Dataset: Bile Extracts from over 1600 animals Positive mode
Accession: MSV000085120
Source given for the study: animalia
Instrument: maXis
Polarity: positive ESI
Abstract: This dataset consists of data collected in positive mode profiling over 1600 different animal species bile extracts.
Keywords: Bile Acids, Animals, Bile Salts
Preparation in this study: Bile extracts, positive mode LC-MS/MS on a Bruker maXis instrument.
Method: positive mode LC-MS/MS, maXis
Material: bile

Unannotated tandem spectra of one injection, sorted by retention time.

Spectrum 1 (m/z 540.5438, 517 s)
136.0349	2
158.9700	3
184.8977	3
198.1514	3
200.9545	9
264.2578	2
311.2796	2
314.2897	2
411.2416	2
494.2921	3
495.3076	4
537.5129	3
538.4321	3
538.5302	23
540.5463	100

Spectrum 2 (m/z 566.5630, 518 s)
135.0047	1
158.9660	5
203.1591	1
222.0862	1
226.8808	2
226.9532	10
227.8775	1
311.2536	3
367.2053	1
368.2222	2
511.2932	1
563.3539	3
563.5334	4
564.3052	2
564.3759	8
564.4768	5
564.5437	26
566.5625	100

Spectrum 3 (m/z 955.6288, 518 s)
158.9701	5
218.9161	4
226.9549	12
471.3134	6
887.3810	5
887.5067	8
887.6412	100
888.5055	5
888.6400	49
889.6489	41
890.6395	10
955.6206	10

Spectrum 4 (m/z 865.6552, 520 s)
109.1049	10
253.1961	10
255.2107	11
269.1876	6
271.2010	6
281.2260	8
363.3021	31
364.3079	13
365.3200	7
381.3126	100
382.3167	32
383.3260	7
395.2937	53
396.2978	17
399.3197	15
413.3026	34
414.3059	10
417.3352	8

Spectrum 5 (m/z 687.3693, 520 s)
158.9737	5
184.0738	100
185.0802	7
216.9221	5
585.2602	12
586.2538	4
645.2361	4
645.2844	8
645.3312	14
687.3661	59

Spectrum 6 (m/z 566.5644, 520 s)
158.9267	3
158.9666	6
160.0340	2
184.8905	3
221.1171	4
226.8874	3
226.9505	31
242.8469	3
362.9330	3
367.1899	3
367.2412	5
368.2382	4
523.3063	3
563.3668	7
564.3803	8
564.4707	4
564.5487	34
566.5629	100

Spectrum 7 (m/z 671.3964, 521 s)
158.9523	4
184.0566	9
184.0778	13
226.9517	3
264.2693	5
332.1578	4
569.2719	11
587.3128	5
588.3005	4
629.1714	4
629.3445	20
630.2718	4
630.3448	14
631.3474	3
668.4117	3
668.4954	3
669.4868	3
671.3865	100

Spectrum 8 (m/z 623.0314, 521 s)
216.9206	8
226.9450	8
287.9437	6
289.9340	8
309.9537	7
331.9297	7
331.9530	9
351.9641	6
393.9699	17
413.9732	15
415.9686	7
455.9771	16
475.9937	23
477.9891	36
540.0035	100
541.0025	6
558.0091	29
623.0319	70

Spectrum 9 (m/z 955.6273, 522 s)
146.9767	5
158.9594	11
216.9277	7
218.8997	6
226.9403	19
352.9047	7
410.8755	5
482.7532	5
548.8176	6
753.5875	6
775.1573	5
885.5967	8
887.4742	6
887.6364	100
888.6470	63
889.5849	12
889.6652	42
890.6699	23

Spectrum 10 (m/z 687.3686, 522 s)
184.0746	100
585.2647	5
645.3110	6
685.4286	5
687.3699	19

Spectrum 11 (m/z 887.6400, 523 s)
158.9687	3
200.9592	2
216.9204	2
226.9329	2
226.9546	11
309.1618	1
310.9323	2
353.8006	2
446.8560	2
447.8930	2
471.2527	3
471.3136	11
472.3006	4
478.7578	1
498.8472	1
622.7070	2
885.6248	7
887.6434	100

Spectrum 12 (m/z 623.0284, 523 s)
287.9475	9
289.9372	13
331.9583	15
351.9602	11
393.9555	24
395.9670	11
413.9656	15
415.9669	22
455.9905	26
475.9943	19
477.9903	34
540.0009	100
540.9996	8
557.9677	12
558.0122	32
621.3732	11
621.4133	20
623.0281	77

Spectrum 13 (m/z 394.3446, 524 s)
134.0598	1
134.0984	15
135.0974	1
148.1160	1
322.2607	2
323.2589	5
324.2647	1
337.2808	1
394.3433	100

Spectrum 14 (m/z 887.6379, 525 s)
178.1282	2
200.9515	2
216.9290	3
226.9532	7
233.1907	2
311.9126	2
368.9016	2
413.3187	4
441.2995	2
471.3101	19
472.2732	3
472.3107	6
530.4631	4
570.5076	3
790.4565	2
885.5181	3
885.6354	4
887.6364	100

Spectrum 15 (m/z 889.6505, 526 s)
158.9655	4
200.9503	6
216.9183	4
226.9492	6
310.9264	3
471.3045	34
472.3128	8
473.3196	6
753.5804	3
851.5091	2
885.6570	3
887.4819	4
887.6342	57
889.6593	100

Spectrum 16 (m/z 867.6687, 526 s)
109.1044	9
147.1183	8
226.9508	18
253.1919	10
271.2088	12
363.3015	45
364.3143	9
381.3147	100
382.3159	34
383.3185	17
395.2917	34
396.2994	11
397.3083	22
399.3200	13
413.2974	32
414.3076	12
415.3172	20
777.6133	9

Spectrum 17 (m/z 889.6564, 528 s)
158.9647	4
174.9244	2
200.9535	1
216.9228	5
218.9193	2
226.9500	6
244.9713	2
264.2760	2
320.8669	2
354.8907	2
441.3061	1
471.3079	18
472.3153	6
473.3013	6
478.8556	1
850.5292	2
887.6315	32
889.6519	100

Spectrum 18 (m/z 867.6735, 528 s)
226.9546	14
253.1902	10
271.2110	11
363.3031	43
364.3041	13
365.3197	11
381.3130	100
382.3155	34
383.3120	17
395.2921	33
396.2996	17
397.3075	45
398.3086	12
399.3228	16
413.3034	19
414.3041	13
415.3181	24
795.6330	11

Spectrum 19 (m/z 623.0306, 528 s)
216.9314	9
226.9482	12
287.9459	10
289.9448	15
331.9449	10
352.8056	12
353.9364	10
353.9629	11
393.9712	16
413.9730	23
415.9811	13
455.9773	16
475.9897	21
477.9874	36
540.0070	100
540.9976	11
557.9952	19
623.0322	89

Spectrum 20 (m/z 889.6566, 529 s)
158.9682	3
200.9492	3
218.9156	4
226.9524	9
264.2746	6
310.9343	2
363.2928	2
441.2883	2
456.8327	2
471.3110	12
472.3072	2
473.3093	6
474.3177	2
493.2305	2
886.6171	2
887.5265	3
887.6509	18
889.6541	100

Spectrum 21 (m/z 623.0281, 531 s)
125.9942	11
158.9651	10
216.9184	12
226.9516	11
287.9424	10
311.9520	7
331.9601	11
351.9638	8
393.9667	22
413.9727	17
415.9718	9
455.9878	23
475.9968	22
477.9920	29
540.0073	75
540.9972	12
558.0215	40
623.0304	100

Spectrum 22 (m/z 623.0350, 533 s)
216.9211	16
226.9592	15
329.9545	14
331.9506	16
351.9633	20
393.9697	36
413.9807	16
415.9750	29
455.9893	26
457.9795	11
475.9408	12
475.9937	25
477.9932	42
478.9598	10
540.0091	100
540.9973	15
558.0236	36
623.0280	93

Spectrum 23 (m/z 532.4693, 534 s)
107.9788	2
135.0068	4
158.9642	6
199.9947	2
200.9531	4
207.1002	2
226.9464	3
259.1083	2
276.2209	2
381.7854	2
529.4049	2
530.4638	2
532.4680	100

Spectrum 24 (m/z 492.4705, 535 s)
184.8887	5
224.2381	15
236.2360	100
237.2401	17
254.2467	13

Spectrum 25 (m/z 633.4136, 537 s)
158.9687	14
215.1415	9
219.1737	6
226.8716	5
226.9207	5
226.9526	24
233.1534	100
234.1575	16
247.2086	12
248.2178	4
257.0862	6
264.2680	8
291.1334	6
363.1138	7
375.2004	4
393.2013	5
419.1777	7
429.2402	5

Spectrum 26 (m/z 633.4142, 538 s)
158.9621	30
226.9444	33
233.1548	100
234.1574	11
241.0890	8
247.2114	14
257.0770	8
264.2268	9
294.8725	7
363.1175	8
365.1346	7
391.1794	12
419.2026	10
459.2838	7
531.3002	7
532.2719	8
532.3186	8
631.4487	8

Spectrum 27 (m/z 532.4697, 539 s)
134.9995	6
158.9673	39
184.8866	9
200.9299	4
200.9519	19
226.9566	12
234.1468	5
304.2710	5
319.8202	4
336.8077	5
532.4683	100

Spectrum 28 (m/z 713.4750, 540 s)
134.9975	7
158.9670	9
184.0506	6
184.0779	28
185.0811	5
200.9512	6
216.9182	8
226.9522	10
260.9679	4
270.9720	4
275.8733	4
365.2593	5
373.2377	5
671.3599	4
671.4154	16
672.4256	9
673.4304	4
713.4740	100

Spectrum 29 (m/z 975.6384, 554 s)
158.9662	5
216.9239	2
226.9516	14
294.9337	2
298.0266	2
362.9238	3
452.8309	2
501.8851	2
839.6565	2
873.5220	9
874.5027	4
874.5606	2
933.5862	10
934.5607	5
934.6078	5
935.5964	3
973.6291	2
975.6365	100

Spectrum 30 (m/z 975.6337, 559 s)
158.9611	3
200.9482	4
226.9525	17
336.9152	2
362.9109	8
430.8696	3
430.9187	6
497.3830	3
571.3760	4
655.3992	6
656.3766	3
657.3972	2
933.5888	6
934.6044	6
971.6011	10
972.6061	5
973.6179	5
975.6310	100

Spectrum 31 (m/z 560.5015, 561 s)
107.9676	3
158.9637	8
162.0393	4
162.0634	4
190.9252	5
191.0351	4
200.9611	10
218.9274	7
226.9501	11
252.9740	4
302.8185	4
493.3010	6
494.2444	4
534.3149	3
554.5712	3
560.4988	100

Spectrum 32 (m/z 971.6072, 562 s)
158.9647	18
200.9473	9
216.9149	6
226.9520	100
227.9579	10
233.1292	6
294.9383	10
310.8387	5
320.8560	6
343.2340	9
362.9212	15
404.9137	7
430.9133	13
560.4788	10
561.4973	5
569.3710	5
655.3955	7
931.5692	10

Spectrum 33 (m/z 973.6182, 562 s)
158.9650	1
226.9523	3
362.9234	1
430.9118	1
498.9026	1
560.5024	1
655.3946	1
656.3975	1
887.5768	1
888.5905	1
889.4957	1
931.4154	1
931.5835	8
932.4753	1
932.5790	5
933.5742	2
971.6022	1
973.6182	100

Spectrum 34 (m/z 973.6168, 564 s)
158.9682	1
226.9526	2
845.5056	1
871.5204	1
872.5251	1
887.5765	1
889.5187	1
890.5266	1
931.5707	9
932.5830	6
933.5833	2
973.6191	100

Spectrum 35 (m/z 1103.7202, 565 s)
158.9668	12
200.9517	11
216.9247	12
218.9114	8
226.9522	55
227.9597	8
270.9757	6
294.9306	17
352.9014	10
362.9253	25
410.8657	6
420.8378	6
420.8855	11
430.9116	14
471.3102	18
556.8168	6
560.5119	18
1103.7196	100

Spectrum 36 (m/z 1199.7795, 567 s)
158.9638	2
731.2811	1
785.3293	1
899.5815	2
1197.6387	2
1197.7572	2
1199.7737	100

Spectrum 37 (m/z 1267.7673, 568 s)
1198.7682	5
1199.5614	10
1199.6130	11
1199.7858	100
1200.3875	7
1200.5812	6
1200.6544	15
1200.7861	83
1201.7485	35
1202.6737	6
1202.7861	10

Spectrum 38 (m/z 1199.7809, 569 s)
218.9231	5
226.9316	4
226.9684	3
362.9062	3
420.8729	2
420.9027	2
567.9130	2
732.8790	2
899.6464	3
1197.7374	7
1199.7822	100

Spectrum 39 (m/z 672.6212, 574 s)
158.9597	5
200.9534	23
216.9217	8
226.9534	8
236.1787	5
272.9576	5
327.2284	5
336.9209	6
493.2757	5
539.4099	6
672.6221	100

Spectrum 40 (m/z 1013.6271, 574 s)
158.9604	32
200.9538	14
216.9199	12
218.9209	7
226.9201	11
226.9506	100
227.9615	7
261.1465	10
294.9452	12
305.1404	13
336.9264	13
430.9242	8
684.3327	11
685.3316	14
694.3375	9
694.4055	20
695.4111	20
696.4181	10

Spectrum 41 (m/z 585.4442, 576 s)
135.0059	8
158.9557	7
176.0676	8
184.8916	9
200.9623	12
216.9293	7
226.9550	16
243.9433	5
244.9750	10
252.8722	4
283.2958	5
302.2429	5
320.8586	4
529.3790	7
542.4221	5
583.5991	11
585.4461	100

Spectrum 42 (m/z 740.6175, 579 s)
135.0009	7
200.9551	46
216.9223	13
218.9190	6
226.9525	16
299.0713	6
312.0363	6
336.8761	8
336.9361	10
394.8607	6
404.9211	7
556.4798	5
672.5243	17
672.6239	100
673.6281	51
674.5382	7
674.6104	8
674.6576	11

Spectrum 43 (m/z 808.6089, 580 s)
135.0082	9
156.9920	6
158.9655	16
175.0345	6
200.9516	40
218.9115	8
226.9482	31
264.8839	5
265.9597	6
270.9687	10
298.9874	6
311.9284	6
336.9236	18
472.8981	6
672.5297	10
672.6280	100
673.6161	40
674.6415	5

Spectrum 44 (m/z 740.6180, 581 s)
135.0102	7
156.9972	5
158.9631	8
176.0692	6
200.9556	43
205.0487	5
216.9210	14
226.9536	33
270.9468	5
270.9849	6
336.9101	8
672.4996	16
672.5513	15
672.6282	100
673.5377	12
673.6271	51
674.6483	18
737.5521	6

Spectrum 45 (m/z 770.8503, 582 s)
135.0067	4
158.9675	25
200.9555	10
216.9277	7
226.8904	5
226.9521	100
294.9337	7
362.9294	23
430.9070	7
702.6339	4

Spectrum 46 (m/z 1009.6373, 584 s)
158.9653	14
159.9702	13
200.9536	10
226.9509	74
327.1871	11
362.9207	28
404.9094	9
471.2821	10
648.3557	10
649.3700	10
675.3989	10
680.3485	21
690.3221	11
690.4120	100
691.3715	17
691.4155	38
692.3923	18
1009.6252	51

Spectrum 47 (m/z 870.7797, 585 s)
158.9699	13
159.9663	7
163.1462	6
184.0761	7
200.9516	17
218.9130	13
226.9534	100
270.9810	13
294.9383	11
314.8879	7
326.8759	9
362.9301	14
395.8400	7
396.8749	6
404.9264	8
430.9023	15
528.8608	7
868.6500	6

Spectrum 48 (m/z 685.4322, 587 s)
685.4325	100

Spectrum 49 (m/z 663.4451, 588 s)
158.9653	12
200.9505	4
226.9508	10
383.1386	8
439.1970	46
440.1997	16
495.1768	8
495.2620	100
496.1826	5
496.2735	34
497.2743	11
551.2402	11
551.3293	58
552.3257	27
553.3358	6
607.3810	18
608.3799	12
663.4523	7

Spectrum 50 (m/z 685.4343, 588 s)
685.4335	100

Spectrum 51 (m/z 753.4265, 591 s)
148.9370	6
158.9696	14
161.0230	4
200.9495	4
216.9258	15
226.9584	10
495.2536	4
685.2959	6
685.4370	100
686.3104	5
686.4415	55
687.4424	13

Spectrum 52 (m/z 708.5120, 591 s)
200.9552	26
226.9529	11
336.9282	12
339.2588	10
439.1584	8
439.1937	13
440.2040	8
495.2185	22
495.2685	100
496.2720	40
551.3350	53
552.2800	9
552.3332	41
607.3885	51
608.3876	15
663.4570	31
664.4572	24
705.4644	7

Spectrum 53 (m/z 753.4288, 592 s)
158.9676	7
216.9039	6
216.9277	15
218.9090	7
226.9499	20
243.8937	5
243.9407	8
270.9791	5
294.9306	6
314.8610	6
342.8766	6
412.8479	5
439.2029	9
496.2726	6
685.4331	100
686.4387	40
687.4308	10
694.5098	7

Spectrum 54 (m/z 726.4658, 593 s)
685.4353	100
686.4399	48
687.4416	12

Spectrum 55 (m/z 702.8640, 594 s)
158.9644	15
226.9517	100
228.9658	4
294.9343	11
362.9232	11

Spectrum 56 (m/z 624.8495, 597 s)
158.9648	10
200.9517	9
216.9220	16
218.9172	5
226.9541	21
331.9433	4
475.9848	4
477.9912	5
540.0056	10
541.0256	6
621.9198	5
622.0283	100
622.9445	4
623.0327	19

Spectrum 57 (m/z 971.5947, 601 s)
158.9663	12
200.9595	7
216.9044	7
216.9186	9
226.9186	15
226.9522	100
227.9427	5
264.2601	6
270.9669	5
294.9438	13
295.9675	5
362.9276	33
363.9216	5
430.8009	6
430.9088	31
498.8744	9
566.8919	6
971.5865	29

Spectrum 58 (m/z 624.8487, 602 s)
158.9661	17
200.9566	5
216.9208	16
226.9536	29
311.2976	4
393.9603	5
477.9969	7
539.9951	13
558.0081	6
622.0332	100
622.9698	4
623.0386	18

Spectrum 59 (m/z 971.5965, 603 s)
158.9639	15
200.9417	8
226.9522	100
227.9310	7
227.9601	7
244.9772	5
294.9531	15
326.9124	6
336.9222	8
352.9017	8
362.9143	25
430.8679	8
430.9106	36
463.8582	5
566.9033	11
699.2490	6
929.5559	5
932.5727	7

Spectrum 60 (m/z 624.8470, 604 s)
158.9671	10
200.9689	4
216.9206	23
218.9239	11
226.9521	27
248.9727	5
332.9319	4
393.9749	10
475.9696	5
475.9991	7
477.9850	14
540.0018	24
558.0214	12
622.0260	100
622.9719	5
623.0367	24

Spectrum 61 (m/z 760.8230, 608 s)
135.0027	5
158.9626	21
200.9564	26
216.9197	46
218.9255	14
226.9529	100
270.9782	6
284.9148	6
286.0523	4
294.9297	5
311.0018	4
350.9608	5
352.8715	8
352.9001	12
362.8939	6
420.8695	7
421.2203	5
493.2845	6

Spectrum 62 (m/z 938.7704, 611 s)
158.9664	10
200.9554	15
201.9230	6
218.9179	6
226.8767	6
226.9506	100
243.9383	5
268.9386	6
270.9779	17
276.8645	5
294.9406	18
326.9024	6
327.0037	5
362.9242	27
430.9064	14
462.8568	8
528.8361	7
532.8896	6

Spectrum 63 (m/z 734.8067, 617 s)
135.0036	16
158.9632	27
184.0769	7
200.9469	6
226.9536	100
227.9474	6
270.9738	9
294.9212	5
324.8923	9
326.9342	6
336.9240	4
354.8945	6
362.9301	5
363.2571	4
370.9220	5
430.9019	5

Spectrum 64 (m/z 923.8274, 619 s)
135.0108	8
158.9676	35
200.9544	6
216.9343	12
226.8950	6
226.9553	100
243.9373	19
270.9771	14
312.9928	6
352.8990	7
362.9302	14
379.9027	8
382.9666	6
430.9033	7
446.8658	10
446.8989	7
472.9072	7
922.0026	8

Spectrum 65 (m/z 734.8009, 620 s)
158.9275	6
158.9657	23
189.0516	4
199.9958	4
200.9432	9
216.9191	7
226.9534	100
270.9842	12
362.9321	5
363.2552	6
392.8823	8
398.2212	5
430.9128	9

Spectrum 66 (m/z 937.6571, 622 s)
158.9664	15
200.9418	7
216.9160	8
226.9067	9
226.9512	100
270.9724	12
294.9395	19
298.0216	9
362.9286	34
392.8724	8
394.8841	7
422.8867	9
430.9024	19
460.8690	6
566.8889	14
760.7885	7
896.5750	9
937.6463	76

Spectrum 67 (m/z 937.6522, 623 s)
158.9645	18
200.9428	10
216.9247	7
226.9509	100
227.9545	11
294.9424	19
336.9363	7
362.9238	27
410.9351	7
430.9056	24
462.8801	7
472.8961	7
529.8564	7
566.8942	12
655.3977	9
657.3790	9
657.4114	10
937.6492	50

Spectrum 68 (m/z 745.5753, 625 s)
134.0247	7
135.0035	28
158.9250	6
158.9668	8
162.0501	6
200.9546	100
202.9886	7
218.9183	7
226.9519	34
268.9377	9
270.9770	54
336.9268	20
377.2324	48
378.2356	17
379.2283	7
678.6016	10
679.5888	8
745.5739	49

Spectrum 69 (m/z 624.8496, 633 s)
135.0002	7
158.9630	18
200.9552	9
216.9206	22
218.9187	16
226.9512	52
237.2376	5
264.2665	5
284.9034	5
331.9403	6
475.9731	6
540.0098	16
541.0048	5
558.0189	6
621.9119	10
622.0291	100
622.9613	7
623.0210	17

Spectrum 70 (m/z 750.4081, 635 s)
135.0103	5
158.9639	6
216.9237	5
226.9486	9
270.9809	4
616.5707	4
709.3758	100
710.2975	6
710.3870	40
711.3845	63
712.3764	17
750.4188	5

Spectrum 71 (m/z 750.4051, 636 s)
158.9589	5
226.9505	11
270.9771	4
616.5235	5
693.3468	5
695.3369	4
709.2112	4
709.2473	5
709.3808	100
710.3851	48
711.3771	46
712.3664	11
712.3887	13

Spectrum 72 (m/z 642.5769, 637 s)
134.9928	5
135.0117	7
200.9506	18
216.9264	4
226.9525	13
264.2675	14
301.0193	5
435.1248	5
642.5760	100

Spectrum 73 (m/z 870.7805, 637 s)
158.9653	26
190.9307	7
200.9478	11
216.9218	6
226.8846	6
226.9054	5
226.9504	100
227.9550	7
242.9371	6
294.9384	10
310.9195	6
362.9253	17
363.9377	7
430.9061	15
466.8701	7
668.5934	9
868.5900	6
868.7027	10

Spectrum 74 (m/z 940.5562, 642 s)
158.9655	24
216.9330	4
226.9509	100
270.9711	7
294.9372	14
336.9232	6
362.9337	12
430.9075	15
498.8989	4
668.5931	9
937.6487	4
